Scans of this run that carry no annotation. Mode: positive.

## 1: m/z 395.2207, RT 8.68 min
393.2090 100
331.1772 46
313.1685 36
199.0244 34
191.0010 42
189.0047 63
184.9844 39
176.9883 37
174.9900 75
173.0116 65
170.9947 77
145.0139 46
143.0005 38
130.9994 38

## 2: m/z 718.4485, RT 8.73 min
718.4529 100
716.4470 19
715.4487 11
660.4361 14
659.4335 14
658.4310 29
606.3422 20
547.3021 15
546.3020 14
486.2879 19
342.8060 14
321.1113 13
315.1867 17
256.2249 11

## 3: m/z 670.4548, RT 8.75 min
670.4564 100
623.0315 3
506.3307 3
505.3374 5
447.2910 4
421.2591 3
393.2312 2
389.2475 5
346.7892 2
343.2017 4
332.1825 2
331.7275 2
323.1514 3
117.0894 3

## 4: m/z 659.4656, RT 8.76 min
621.4189 39
564.3784 19
563.3821 33
506.3409 39
505.3394 19
448.2905 19
447.2942 100
390.2518 15
389.2540 55
313.1957 17
255.1556 20
117.0902 16
115.0777 17
99.0812 20

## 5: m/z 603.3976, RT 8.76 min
603.3975 100
543.3794 14
521.3984 10
492.2900 8
491.2710 16
431.2588 11
409.2705 8
361.2059 14
333.1446 8
274.1426 8
251.1432 9
223.1432 11
203.0645 11
98.0595 8

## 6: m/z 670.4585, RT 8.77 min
670.4585 100
667.3956 2
622.0243 2
621.4130 2
506.3435 2
505.3376 2
447.2979 2
445.2806 2
389.2483 3
361.2129 1
343.1994 2
332.2281 2
331.2026 2
117.0915 3

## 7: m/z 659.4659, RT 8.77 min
621.4225 41
563.3762 70
505.3413 63
448.3002 25
447.2935 100
390.2563 44
389.2543 84
331.2120 49
313.1986 25
233.1741 34
175.1294 39
157.1230 36
117.0909 70
115.0758 26

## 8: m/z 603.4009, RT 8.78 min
603.3991 100
544.3824 17
543.3792 42
522.3925 19
521.3967 23
491.2716 24
409.2721 28
361.2152 13
325.2155 24
307.2009 13
269.1572 12
224.1434 18
205.1294 13
172.0959 14

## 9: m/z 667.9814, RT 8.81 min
621.4216 52
563.3793 38
505.3405 64
448.3024 22
447.2963 100
391.2641 30
389.2508 46
388.2423 21
383.2140 27
343.2041 20
331.2092 28
262.1916 20
175.1362 40
117.0904 54

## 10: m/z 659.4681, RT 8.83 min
621.4213 56
563.3789 72
506.3425 32
505.3407 75
448.2967 30
447.2954 100
390.2522 44
389.2529 98
331.2106 40
313.2007 63
233.1761 33
175.1343 46
118.0947 32
117.0924 39

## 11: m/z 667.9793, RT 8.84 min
563.3795 43
507.3434 38
505.3386 66
447.2953 81
389.2491 100
372.2399 34
371.2420 35
331.2131 68
313.2032 34
256.2039 47
186.1256 36
184.8962 37
175.1389 43
117.0923 67

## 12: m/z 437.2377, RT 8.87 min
437.2383 100
435.3136 8
244.0165 6
241.1064 8
225.0817 7
212.1280 6
206.1631 10
190.9947 8
185.8882 9
185.1205 7
184.8864 7
165.1286 7
154.0559 7
98.9712 8

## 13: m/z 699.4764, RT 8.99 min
699.4743 100
650.0668 2
563.3828 2
505.3416 2
447.2892 4
389.2448 4
387.2339 3
300.9006 2
284.8098 2
255.1543 2
172.0991 2
158.1279 2
117.0897 5
87.0432 2

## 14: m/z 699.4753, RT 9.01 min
699.4756 100
679.4583 1
621.4111 2
563.3705 2
505.3365 1
447.2924 3
389.2516 3
331.2075 2
313.1968 1
233.1763 1
197.1103 1
186.1243 2
175.1318 1
117.0898 1

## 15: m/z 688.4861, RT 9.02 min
679.4588 24
621.4139 34
619.4108 26
563.3729 30
505.3339 53
503.3255 32
448.2986 47
447.2953 100
390.2577 26
389.2473 46
387.2404 32
313.1951 24
175.1335 33
117.0892 41

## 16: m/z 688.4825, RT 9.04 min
680.4591 26
679.4524 61
563.3735 43
505.3319 61
448.2962 30
447.2907 100
429.2799 25
389.2503 53
331.2076 27
279.1213 22
197.1142 22
175.1317 44
157.1212 33
117.0905 58

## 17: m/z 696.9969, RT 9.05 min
679.4567 71
621.4208 54
564.3873 43
563.3780 100
529.2944 38
519.2662 52
505.3304 51
447.2922 100
389.2500 88
371.2296 41
331.2091 71
206.1390 49
175.1331 60
117.0895 83

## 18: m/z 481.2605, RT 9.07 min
481.2628 100
479.2328 5
451.2456 6
421.2124 6
407.9978 6
279.1608 7
264.9619 6
221.0252 6
213.0020 5
210.9299 6
210.0301 6
172.0976 6
140.0609 6
101.0580 6

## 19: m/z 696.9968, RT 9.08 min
691.6678 32
677.4533 32
621.4109 42
563.3742 58
505.3365 87
447.2917 100
390.2495 38
389.2554 58
371.2370 34
331.2057 66
313.2001 31
184.8896 33
175.1347 38
117.0911 47

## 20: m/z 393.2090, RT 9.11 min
393.2083 100
391.3069 12
334.7454 11
326.2102 11
260.9392 11
243.8848 12
226.0597 11
173.0139 16
170.0555 11
155.0880 18
155.0212 10
149.0223 29
135.1180 11
123.1204 17

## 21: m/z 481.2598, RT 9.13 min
481.2623 100
479.2643 14
335.1891 10
308.2373 7
298.0898 8
289.2673 8
276.8373 8
254.0999 8
235.9108 8
194.0772 9
178.0163 8
172.0937 11
109.0597 8
107.9684 8

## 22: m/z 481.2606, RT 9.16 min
481.2636 100
462.2481 6
342.0695 6
315.1895 7
271.1416 6
257.1702 8
256.0875 7
221.1256 9
217.0330 7
200.0092 7
184.8862 6
179.1160 7
172.0955 12
143.0835 6

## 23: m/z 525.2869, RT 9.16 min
525.2868 100
523.5968 10
455.8045 5
397.7559 5
395.2464 7
284.7514 5
264.1204 7
210.0704 6
207.0678 8
195.0837 5
184.8888 11
184.0715 6
164.7957 5
134.0663 6

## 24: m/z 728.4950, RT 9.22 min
728.4955 100
672.4390 4
671.4512 4
563.3754 5
506.3376 4
505.3358 3
446.2894 5
393.2732 3
390.2557 3
291.2079 3
255.1025 4
254.0749 3
245.1250 3
101.0960 3

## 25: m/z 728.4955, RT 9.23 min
728.4944 100
649.5011 2
519.2656 1
519.2585 2
505.3356 4
448.2967 2
447.2930 2
429.2918 1
389.2510 2
305.0976 1
299.1961 1
233.1739 2
187.1290 1
117.0895 2

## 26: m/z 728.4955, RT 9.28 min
728.4971 100
672.4412 2
671.4588 2
622.4248 2
621.4199 2
563.3815 2
505.3318 3
447.2910 3
389.2531 2
313.1989 2
306.1677 3
233.1765 2
186.1246 2
117.0886 2

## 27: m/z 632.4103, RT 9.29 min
632.4128 100
630.3998 17
477.3148 17
308.1479 24
293.1711 66
284.1463 28
267.1428 15
266.1379 56
248.1290 51
205.1225 21
169.0479 22
167.0764 17
161.1338 16
149.0598 17

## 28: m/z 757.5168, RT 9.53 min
757.5173 100
755.4634 2
680.4572 2
679.4587 2
621.4157 2
505.3270 3
447.2911 3
389.2487 3
348.8756 2
313.1958 2
233.1770 2
197.1115 2
186.1250 3
117.0888 2

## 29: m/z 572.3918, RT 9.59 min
572.3928 100
569.3117 31
512.3658 22
462.3042 25
461.2949 42
460.2633 27
400.2455 23
349.1773 20
288.1213 19
266.1435 19
248.1274 64
248.0880 24
247.1044 36
193.1194 23

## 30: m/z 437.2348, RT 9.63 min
437.2338 100
435.2248 8
367.1871 5
321.8770 4
310.1458 5
202.0385 4
184.8874 6
176.9465 4
162.9992 5
158.0897 5
149.1309 4
149.0233 8
130.0892 5
91.0553 6

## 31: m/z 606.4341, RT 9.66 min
606.4357 55
603.4581 20
435.2895 25
434.2923 72
336.1782 61
323.1694 32
322.1654 61
304.1551 21
276.1593 100
258.1497 47
235.1313 30
234.1494 19
217.1243 33
161.1315 19

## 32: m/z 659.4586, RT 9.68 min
659.4575 100
600.4401 8
599.4378 27
577.4569 7
547.3326 16
487.3105 7
465.3287 9
417.2711 7
353.2058 13
334.1348 9
333.1425 11
269.1477 10
223.1429 8
206.1161 8

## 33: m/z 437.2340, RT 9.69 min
437.2342 100
417.3739 5
356.2072 7
292.1515 9
289.2842 6
245.0843 7
242.3009 6
230.1244 6
184.8904 12
123.1226 6
117.0843 5
109.0999 5
105.0676 12
95.0821 5

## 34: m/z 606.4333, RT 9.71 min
606.4316 100
604.3980 15
495.3026 20
494.3080 22
434.2881 30
382.1855 21
364.1752 18
340.3511 13
336.1762 17
322.1601 39
276.1584 38
258.1484 23
235.1300 25
190.1214 13

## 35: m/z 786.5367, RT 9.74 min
786.5376 100
621.4204 5
563.3667 3
505.3338 4
471.4391 4
447.2956 3
325.2164 3
284.8113 5
273.1619 3
233.1710 3
197.1102 4
99.0786 3
87.0431 3
80.0476 3

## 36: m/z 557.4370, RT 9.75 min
557.4393 100
495.3565 20
457.2899 15
452.2509 14
446.8058 12
378.8731 12
319.1544 13
284.8154 17
187.0772 12
184.8887 18
172.0997 18
148.9824 26
138.0333 12
90.9775 11

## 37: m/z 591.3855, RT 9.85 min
591.3846 100
589.4088 14
533.3871 11
531.3682 23
479.2629 14
419.2415 18
368.1359 12
267.1218 11
211.0605 17
193.0488 22
183.0623 16
178.0875 20
149.0595 14
121.0658 11

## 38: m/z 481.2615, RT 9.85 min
481.2603 100
319.2041 4
315.1906 7
270.2436 8
256.2720 5
219.1348 4
218.0386 4
212.1266 4
172.0984 6
167.0356 6
125.1090 4
116.0499 4
109.1033 6
107.0732 5

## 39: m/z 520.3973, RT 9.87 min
520.3975 70
408.2722 17
296.1486 13
279.1435 9
278.1406 19
251.1452 18
250.1424 100
232.1344 20
209.1174 12
208.1320 8
191.1064 29
190.1208 12
149.0953 16
149.0629 8

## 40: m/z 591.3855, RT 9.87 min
591.3830 100
589.4096 9
543.4404 8
532.3752 13
531.3613 22
479.2586 14
474.3004 13
420.2400 9
419.2442 11
294.1340 11
212.0669 9
211.0583 42
165.0535 12
149.0564 9

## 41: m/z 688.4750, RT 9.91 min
688.4739 100
686.4583 15
632.4392 7
629.4568 7
628.4573 23
576.3435 7
517.3311 8
516.3251 14
308.1461 18
306.1318 7
290.1357 7
280.1533 7
262.1444 8
251.0901 18

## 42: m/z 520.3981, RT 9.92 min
520.3974 38
408.2722 21
296.1481 22
279.1411 9
278.1382 36
252.1484 8
251.1471 14
250.1438 100
232.1323 13
209.1188 8
191.1071 22
190.1225 13
149.0960 18
131.0849 8

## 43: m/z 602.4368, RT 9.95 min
602.4380 100
600.4214 21
545.3782 7
491.3143 7
490.3141 16
489.2931 5
488.2979 14
432.2432 3
378.1880 5
377.1735 3
251.0949 3
225.0753 6
179.0687 4
177.0126 4

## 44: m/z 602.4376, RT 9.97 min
602.4374 100
600.4224 31
545.3785 3
492.3199 4
491.3134 6
490.3144 25
489.3069 3
488.2945 11
445.3148 3
378.1862 4
376.1690 3
370.2319 3
332.1754 3
225.0771 3

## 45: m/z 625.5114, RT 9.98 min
623.3790 4
623.0308 67
622.0289 100
558.0174 5
541.0080 5
540.0053 15
478.9898 5
477.9892 7
475.9969 5
413.9791 6
393.9695 7
351.9586 4
331.9508 4
262.1075 4

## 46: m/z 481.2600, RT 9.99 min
481.2609 100
479.2471 8
438.2714 5
430.4210 5
360.3667 5
293.1514 5
275.2687 5
254.1018 7
179.1454 5
175.0347 7
172.0976 7
130.0801 5
109.0660 5
81.0700 6

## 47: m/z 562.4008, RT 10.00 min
559.4305 6
476.2928 19
475.2957 22
420.2404 20
419.2884 9
419.2330 55
365.1771 7
364.1756 36
363.1713 100
308.1125 8
307.1091 41
251.0469 26
186.1133 6
119.0889 6

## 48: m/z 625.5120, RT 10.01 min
623.3807 5
623.0304 50
622.0275 100
558.0157 5
541.0097 4
540.0067 8
477.9926 7
475.9975 3
456.9956 4
415.9700 4
394.9789 3
393.9691 4
269.9428 3
247.9313 3

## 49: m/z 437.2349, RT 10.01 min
437.2346 100
391.1984 5
268.1128 9
260.0440 9
184.8873 7
173.0940 6
172.1020 5
165.1634 7
157.0324 6
151.1501 6
147.0024 6
123.1138 9
109.1096 5
81.0682 6

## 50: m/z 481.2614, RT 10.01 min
481.2615 100
479.2335 13
464.1648 6
445.3952 6
375.0101 6
343.2232 9
315.1957 5
310.8884 9
284.0241 6
254.1072 7
177.1608 7
175.0862 7
144.9825 5
107.0842 7

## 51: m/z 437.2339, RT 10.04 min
437.2343 100
434.3972 8
431.2584 7
287.6974 8
253.1725 7
252.8718 8
235.1817 7
221.1433 7
210.0877 7
205.1100 7
198.9975 7
156.1369 7
126.0892 7
86.0574 9

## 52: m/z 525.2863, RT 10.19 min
525.2865 100
523.2662 11
509.4263 8
477.4257 8
407.1709 10
275.9252 10
241.0432 8
184.8884 11
181.1195 9
173.0599 8
172.0963 25
123.1175 9
109.0659 8
95.0860 16

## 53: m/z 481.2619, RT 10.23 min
481.2614 100
479.2502 8
441.3351 12
390.2669 8
377.3424 10
343.2261 11
307.1249 7
275.1168 9
213.0077 8
174.0209 8
172.0950 11
135.1121 8
120.9858 9
90.9718 8

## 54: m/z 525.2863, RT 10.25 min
525.2880 100
522.6000 13
319.1795 11
317.2009 11
310.8835 11
270.2406 15
261.1447 11
257.2283 21
217.1231 19
205.0076 13
190.9020 17
184.8907 16
116.9898 12
90.9756 14

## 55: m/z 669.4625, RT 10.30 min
669.4627 100
667.3973 14
543.4366 4
543.3751 4
521.1539 5
506.9621 4
361.2200 4
310.8762 4
271.1846 4
252.0638 5
205.0503 5
165.9256 5
163.0194 8
158.9588 4

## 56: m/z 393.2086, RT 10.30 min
393.2087 100
391.2835 12
390.2555 14
363.1645 10
337.1952 11
333.1798 10
323.2618 15
309.1979 14
226.0657 11
158.9646 11
135.0926 10
134.1170 12
134.0954 37
130.0847 11

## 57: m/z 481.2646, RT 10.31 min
481.2600 100
479.2485 7
401.2445 8
347.9142 6
343.2251 10
288.0922 6
254.0948 6
249.0683 7
191.0294 7
172.0978 8
144.9562 6
107.9685 7
99.0815 7
81.0789 6

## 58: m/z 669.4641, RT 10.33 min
669.4690 100
667.3981 16
604.7449 5
551.3847 5
530.2371 4
527.3710 5
396.1631 4
385.2648 5
332.2044 4
324.1420 4
298.9658 4
275.1302 4
165.9896 4
163.0067 5

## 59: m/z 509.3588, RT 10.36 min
509.3585 100
507.3919 8
507.3305 8
507.3201 10
398.2374 16
397.2354 21
327.2264 13
226.9512 10
178.0509 7
177.0524 7
172.1356 9
135.1187 9
107.0801 8
100.1130 8

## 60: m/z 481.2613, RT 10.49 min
481.2587 100
479.3606 10
479.2473 21
441.3234 12
415.2954 11
349.2098 10
325.2241 10
247.0523 9
239.1586 11
219.0940 11
191.0186 9
148.9800 21
122.9243 9
120.9888 12

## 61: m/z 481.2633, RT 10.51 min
481.2633 100
478.2536 10
416.8795 11
315.1891 10
291.1541 10
245.1083 13
210.1889 10
205.1531 10
198.9961 10
195.1480 10
173.0576 10
172.1175 10
158.9616 10
146.9592 11

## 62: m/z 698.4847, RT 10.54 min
698.4837 100
687.6117 8
482.1474 6
415.9422 7
395.9309 6
361.1107 8
295.9423 7
294.9480 7
259.0836 7
226.9541 11
220.9988 6
158.9676 12
116.1186 7
101.0241 6

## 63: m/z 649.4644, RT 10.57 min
649.4664 100
647.4465 35
590.4523 16
589.4431 18
481.2614 17
478.3204 18
477.3105 29
406.2211 19
260.1691 12
231.0482 12
213.0749 28
195.0659 12
167.0702 18
149.0848 14

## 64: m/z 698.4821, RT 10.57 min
698.4842 100
696.3749 3
692.2057 4
692.1057 4
691.1027 4
690.8310 4
689.4106 5
689.0244 3
669.1132 4
527.2250 3
402.2525 3
226.9485 4
116.1142 3
90.0565 7

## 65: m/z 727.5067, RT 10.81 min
727.5027 100
725.0685 11
724.4960 11
701.9088 14
373.0338 11
369.2482 10
355.1515 10
254.0873 16
190.8891 9
186.1132 13
174.1573 10
173.1540 10
173.0991 10
158.9687 12

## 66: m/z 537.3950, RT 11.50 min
537.3948 100
535.3243 29
516.4907 8
492.2386 8
491.1851 9
489.3586 8
449.2130 11
405.2444 12
271.1259 10
270.3017 9
212.0054 8
183.1129 13
175.0164 10
61.9436 10

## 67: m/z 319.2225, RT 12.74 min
308.0328 100
290.0215 81
278.0222 87
260.0125 67
248.0113 21
245.9974 22
229.9998 18
227.9866 14
216.0197 7
215.9858 7
215.0349 13
186.0104 8
183.0086 8
153.9802 9

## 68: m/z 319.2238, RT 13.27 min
308.0331 94
290.0226 74
278.0226 100
260.9959 10
260.0119 82
248.0120 12
245.9959 32
230.9840 5
230.0014 15
227.9851 22
215.0355 15
197.9767 6
186.0085 13
153.9816 6

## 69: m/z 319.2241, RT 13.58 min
308.0331 100
290.0212 74
278.0222 90
260.0118 70
248.0120 18
245.9961 38
230.0003 11
227.9859 16
216.0184 7
215.0353 16
201.0192 7
186.0085 13
153.9817 9
152.9971 5

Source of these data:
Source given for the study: environmental samples
MS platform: maXis
Preparation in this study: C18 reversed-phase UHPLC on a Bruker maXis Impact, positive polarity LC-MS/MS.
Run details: setting: cave; material: bacterial isolate
Title: Cave Bacteria Metabolic Profiling
